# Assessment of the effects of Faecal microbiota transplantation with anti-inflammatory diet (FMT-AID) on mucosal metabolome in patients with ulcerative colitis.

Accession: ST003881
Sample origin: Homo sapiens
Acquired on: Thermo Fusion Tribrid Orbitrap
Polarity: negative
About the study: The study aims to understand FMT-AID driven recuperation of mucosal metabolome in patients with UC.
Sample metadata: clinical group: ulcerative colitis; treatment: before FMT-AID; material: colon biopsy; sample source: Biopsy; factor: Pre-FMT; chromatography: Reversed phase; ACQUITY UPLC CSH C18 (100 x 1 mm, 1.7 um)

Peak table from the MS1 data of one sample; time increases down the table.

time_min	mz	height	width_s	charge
7.15	299.9244	7.6e3	64	-
7.15	344.0403	7.4e3	12	-
7.18	421.1368	9.4e4	7	1
7.18	791.4317	3.9e4	9	-
7.18	375.1313	3.6e4	7	-
7.18	221.9867	3.3e4	75	-
7.18	517.1977	3.2e4	7	-
7.18	334.0206	2.3e4	78	-
7.18	378.1673	2.2e4	7	-
7.18	411.1080	2.0e4	7	-
7.18	333.1070	1.8e4	11	-
7.18	166.9243	1.5e4	375	-
7.18	376.1521	1.2e4	14	-
7.18	176.9521	8.7e3	43	-
7.18	181.0506	8.3e3	23	-
7.18	681.2353	7.5e3	14	-
7.21	401.2044	2.3e4	11	-
7.21	281.1396	2.3e4	7	-
7.21	564.2315	1.8e4	7	-
7.21	370.1622	1.8e4	12	-
7.21	207.0145	1.7e4	20	-
7.21	438.1269	1.6e4	7	-
7.21	517.2629	1.6e4	7	-
7.21	694.8217	1.3e4	11	2
7.21	330.9209	7.2e3	71	-
7.24	274.0359	1.3e5	55	-
7.24	373.2094	6.5e4	9	1
7.24	659.2535	6.5e4	28	1
7.24	299.0531	3.0e4	9	-
7.24	392.1831	2.3e4	7	-
7.24	652.3318	1.4e4	14	-
7.24	257.1032	1.3e4	9	-
7.24	408.1416	1.1e4	12	-
7.24	587.3049	1.1e4	9	-
7.24	496.2780	1.0e4	7	-
7.24	732.8354	9.6e3	11	-
7.24	684.3214	9.2e3	11	-
7.27	735.3796	7.9e4	9	2
7.27	243.1351	4.4e4	11	-
7.27	692.8533	3.1e4	7	-
7.27	199.0588	2.1e4	12	-
7.27	193.0142	2.0e4	52	-
7.27	438.5667	1.8e4	64	-
7.27	360.1930	1.4e4	7	-
7.27	161.0818	8.2e3	16	-
7.27	333.0429	8.0e3	28	-
7.30	559.3100	1.1e5	9	1
7.30	495.2099	9.8e4	11	1
7.30	502.2521	8.5e4	9	-
7.30	144.0454	8.4e4	23	-
7.30	653.3156	4.3e4	9	-
7.30	528.2291	2.3e4	9	-
7.30	541.2994	2.0e4	16	-
7.30	504.2288	1.8e4	7	-
7.30	486.2571	1.7e4	9	-
7.30	458.0777	1.3e4	92	-
7.30	293.1145	9.6e3	7	-
7.30	239.0927	8.1e3	9	-
7.30	237.9817	7.5e3	25	-
7.33	746.3374	1.2e5	11	1
7.33	718.3399	5.2e4	9	1
7.33	328.2244	3.2e4	9	-
7.33	927.4805	2.0e4	7	-
7.33	77.3730	2.0e4	9	-
7.33	280.9384	1.9e4	162	-
7.33	415.2201	1.6e4	20	-
7.33	429.2357	1.3e4	18	-
7.33	113.0606	9.1e3	30	-
7.33	597.3263	8.9e3	9	-
7.33	424.1882	7.9e3	16	-
7.36	598.3209	8.8e4	9	1
7.36	91.0048	6.4e4	16	-
7.36	225.1133	6.1e4	9	-
7.36	701.3004	4.7e4	12	1
7.36	390.1707	3.1e4	9	-
7.36	744.3905	1.2e4	9	-
7.36	367.1037	1.2e4	9	-
7.36	324.5294	1.0e4	156	-
7.36	448.1464	9.2e3	25	-
7.36	112.9871	8.5e3	9	-
7.36	258.9602	8.2e3	14	-
7.39	528.2678	7.5e4	9	1
7.39	745.8980	6.5e4	7	2
7.39	658.7709	4.7e4	7	-
7.39	186.0771	3.0e4	43	-
7.39	277.1559	2.6e4	9	-
7.39	754.8430	2.0e4	7	2
7.39	556.2626	1.5e4	11	-
7.39	659.3051	1.5e4	9	-
7.39	516.3043	1.4e4	7	-
7.39	444.2466	1.3e4	11	-
7.39	615.2998	1.1e4	9	-
7.39	256.0253	1.1e4	50	-
7.39	115.0035	7.4e3	16	-
7.42	783.3902	5.7e4	7	-
7.42	306.0622	2.6e4	50	-
7.42	332.0414	2.5e4	71	-
7.42	558.2320	1.9e4	7	-
7.42	203.0925	1.6e4	11	-
7.42	391.1989	1.4e4	9	-
7.42	413.2408	1.2e4	12	-
7.42	205.0354	1.1e4	185	-
7.42	506.1895	1.1e4	7	-
7.42	364.0676	8.2e3	37	-
7.42	271.9295	8.1e3	126	-
7.45	845.8870	6.5e4	7	2
7.45	299.1039	5.6e4	7	-
7.45	436.1728	5.0e4	12	1
7.45	208.0616	4.9e4	9	-
7.45	445.2130	4.4e4	9	-
7.45	537.1841	1.7e4	14	-
7.45	265.0654	1.2e4	7	-
7.45	321.0938	1.1e4	18	-
7.45	221.0820	7.8e3	25	-
7.48	172.0978	3.6e4	12	-
7.48	383.2302	3.2e4	11	-
7.48	440.2517	2.9e4	9	-
7.48	463.2201	2.8e4	7	-
7.48	324.0127	1.9e4	44	-
7.48	159.1026	1.3e4	9	-
7.48	174.0560	1.2e4	14	-
7.48	181.9917	1.1e4	123	-
7.48	484.2781	9.0e3	9	-
7.48	375.8780	8.2e3	14	-
7.50	527.2150	1.0e5	9	-
7.50	186.1135	1.0e5	11	-
7.50	192.0666	3.7e4	12	-
7.50	558.2606	2.9e4	9	-
7.50	701.3495	2.1e4	11	-
7.50	357.2146	1.9e4	20	-
7.50	487.2564	1.8e4	9	-
7.53	275.1039	1.1e5	11	1
7.53	473.2256	6.4e4	7	1
7.53	254.0131	2.8e4	87	-
7.53	315.0481	2.5e4	9	-
7.53	613.8181	2.4e4	7	2
7.53	458.2623	2.2e4	9	-
7.53	472.2779	2.0e4	7	-
7.53	288.0516	1.8e4	55	-
7.53	423.2616	1.3e4	18	-
7.53	443.2513	1.0e4	14	-
7.53	155.0349	9.7e3	30	-
7.53	349.9068	8.3e3	92	-
7.53	258.0409	7.6e3	18	-
7.53	71.0136	7.2e3	41	-
7.56	340.2243	9.9e4	9	1
7.56	300.1931	4.4e4	16	-
7.56	314.2087	3.5e4	12	-
7.56	319.0956	3.5e4	11	-
7.56	330.2037	3.4e4	14	-
7.56	543.2787	2.8e4	7	-
7.56	314.1149	2.2e4	9	-
7.56	785.4579	2.2e4	7	-
7.56	557.2941	1.8e4	11	-
7.56	346.1146	1.3e4	11	-
7.59	754.4112	5.9e4	7	1
7.59	224.0565	5.1e4	11	-
7.59	91.0130	4.3e4	23	-
7.59	247.1189	3.2e4	5	-
7.59	233.0433	3.1e4	7	-
7.59	574.2740	2.8e4	5	-
7.59	632.3782	2.4e4	7	-
7.59	514.2996	2.0e4	7	-
7.62	498.2573	5.9e4	12	-
7.62	915.4365	4.5e4	7	1
7.62	358.1986	4.4e4	16	1
7.62	145.0504	2.1e4	36	-
7.62	147.0450	2.0e4	9	-
7.62	593.2236	1.0e4	7	-
7.62	142.9750	7.7e3	16	-
7.65	204.0666	8.3e4	9	-
7.65	616.3316	6.0e4	11	1
7.65	689.3159	3.0e4	9	1
7.65	371.2303	1.3e4	11	-
7.65	160.0695	1.2e4	379	-
7.65	540.3041	1.2e4	12	-
7.65	228.9940	1.1e4	36	-
7.65	359.1250	1.1e4	7	-
7.65	139.0035	8.8e3	12	-
7.65	417.2145	8.0e3	12	-
7.65	524.2364	7.6e3	7	-
7.68	206.0459	6.6e4	39	-
7.68	431.2302	6.0e4	14	1
7.68	781.3476	5.1e4	7	-
7.68	283.1189	4.7e4	16	-
7.68	206.0823	3.9e4	11	-
7.68	91.0016	3.1e4	11	-
7.68	700.3527	2.7e4	7	-
7.68	569.2944	2.1e4	11	-
7.68	551.2525	1.3e4	7	-
7.68	305.0182	7.3e3	9	-
7.68	84.9905	6.9e3	12	-
7.71	348.1930	4.6e4	7	-
7.71	872.3840	3.8e4	5	-
7.71	442.2673	3.2e4	9	-
7.71	392.1829	3.1e4	9	-
7.71	208.0544	8.6e3	80	-
7.74	157.0505	8.6e4	11	-
7.74	91.0133	4.2e4	12	-
7.74	372.2142	3.4e4	14	-
